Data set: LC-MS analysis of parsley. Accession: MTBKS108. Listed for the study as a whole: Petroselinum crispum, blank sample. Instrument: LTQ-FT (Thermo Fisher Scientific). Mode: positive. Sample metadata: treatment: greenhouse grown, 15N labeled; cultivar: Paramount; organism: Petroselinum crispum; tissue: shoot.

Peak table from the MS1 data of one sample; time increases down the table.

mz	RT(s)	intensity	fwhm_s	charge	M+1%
666.6058	6102	9.4e4	16	-	-
526.2118	6102	3.7e4	13	-	-
262.2168	6102	2.3e4	12	-	-
680.4825	6104	1.1e5	33	-	-
393.2795	6104	7.7e4	12	1	30
203.1797	6104	4.9e4	12	-	-
392.2716	6104	2.5e4	9	-	-
937.8669	6104	2.2e4	16	1	75
643.5896	6106	9.4e4	18	1	32
663.4565	6106	7.9e4	54	1	50
526.2247	6106	5.1e4	5	-	-
480.4662	6106	3.3e4	33	-	-
653.5742	6106	2.6e4	16	1	56
590.3676	6106	2.5e4	12	2	42
409.2888	6106	2.2e4	17	-	-
705.5666	6107	2.5e4	12	-	-
526.2269	6109	4.7e4	5	-	-
667.6093	6109	3.9e4	18	-	-
736.7085	6109	3.7e4	24	-	-
747.5252	6109	2.9e4	25	1	65
792.4810	6111	7.7e4	11	1	38
775.4661	6111	7.1e4	11	1	35
729.3019	6111	5.5e4	12	1	33
761.4496	6111	4.3e4	12	1	34
778.4649	6111	4.2e4	11	1	37
141.6878	6111	3.3e4	9	-	-
729.3753	6111	2.8e4	9	-	-
850.0290	6111	2.7e4	21	-	-
789.3132	6111	2.4e4	21	-	-
529.3055	6113	4.0e4	11	-	-
750.4338	6113	3.5e4	14	1	48
712.4129	6113	2.6e4	12	-	-
711.4342	6115	7.5e4	14	-	-
580.3285	6115	5.7e4	10	1	28
581.5977	6115	5.6e4	23	-	-
650.0185	6115	5.2e4	21	-	-
1381.2477	6115	4.6e4	16	-	-
613.9077	6115	4.4e4	24	-	-
736.6834	6115	4.1e4	20	-	-
405.2065	6115	3.3e4	9	1	31
409.2749	6115	2.7e4	12	-	-
442.0159	6115	2.6e4	14	-	-
913.6814	6115	2.4e4	10	1	59
708.3615	6115	2.3e4	12	-	-
690.6431	6116	4.0e4	24	-	-
271.0968	6116	2.3e4	9	-	-
681.4862	6118	5.6e4	12	-	-
694.4988	6118	2.7e4	12	1	44
1118.6790	6121	2.2e4	14	1	70
581.6077	6123	6.4e4	9	-	-
526.2204	6123	6.2e4	10	-	-
650.0296	6123	5.7e4	26	-	-
613.9236	6123	5.1e4	12	-	-
690.6556	6123	4.5e4	24	-	-
480.4609	6123	4.5e4	26	-	-
552.5307	6123	3.9e4	7	-	-
1105.0366	6123	3.1e4	8	-	-
442.0273	6123	3.1e4	9	-	-
132.8819	6123	3.1e4	7	-	-
850.0390	6123	2.8e4	7	-	-
789.3222	6123	2.5e4	26	-	-
409.2848	6123	2.4e4	29	-	-
920.8707	6123	2.2e4	5	-	-
381.0578	6123	2.2e4	26	-	-
706.4076	6125	5.1e4	12	1	28
748.4544	6126	1.2e5	10	1	41
731.4396	6126	8.7e4	10	1	31
667.4067	6126	8.2e4	14	1	23
734.4388	6126	7.8e4	10	1	40
717.4232	6126	6.2e4	9	1	26
485.2789	6126	5.7e4	10	-	-
685.2815	6126	5.5e4	14	1	39
575.3299	6126	5.1e4	9	-	-
552.5231	6126	3.7e4	7	-	-
685.3454	6126	3.1e4	12	1	41
705.4233	6126	2.9e4	10	-	-
505.3327	6126	2.5e4	22	-	-
850.0305	6126	2.4e4	17	-	-
667.6819	6126	2.4e4	14	-	-
661.1375	6126	2.3e4	10	-	-
668.3855	6126	2.3e4	14	1	57
581.6253	6128	5.3e4	12	-	-
526.2329	6128	5.3e4	9	-	-
650.0496	6128	4.9e4	9	-	-
744.5078	6128	4.4e4	22	-	-
480.4792	6128	3.7e4	15	-	-
736.7260	6128	3.4e4	15	-	-
850.0551	6128	2.9e4	12	-	-
613.9306	6130	4.0e4	22	-	-
1105.0566	6130	2.8e4	12	-	-
621.3313	6133	3.6e4	6	-	-
1074.6533	6133	3.2e4	10	1	52
581.6349	6133	2.3e4	15	-	-
650.0590	6133	2.3e4	8	-	-
778.5140	6135	1.1e5	10	1	37
783.4694	6135	2.2e4	6	-	-
761.4871	6136	5.1e4	10	1	39
124.0764	6136	3.4e4	6	-	-
581.5834	6136	2.2e4	14	-	-
531.3035	6140	6.2e4	12	1	22
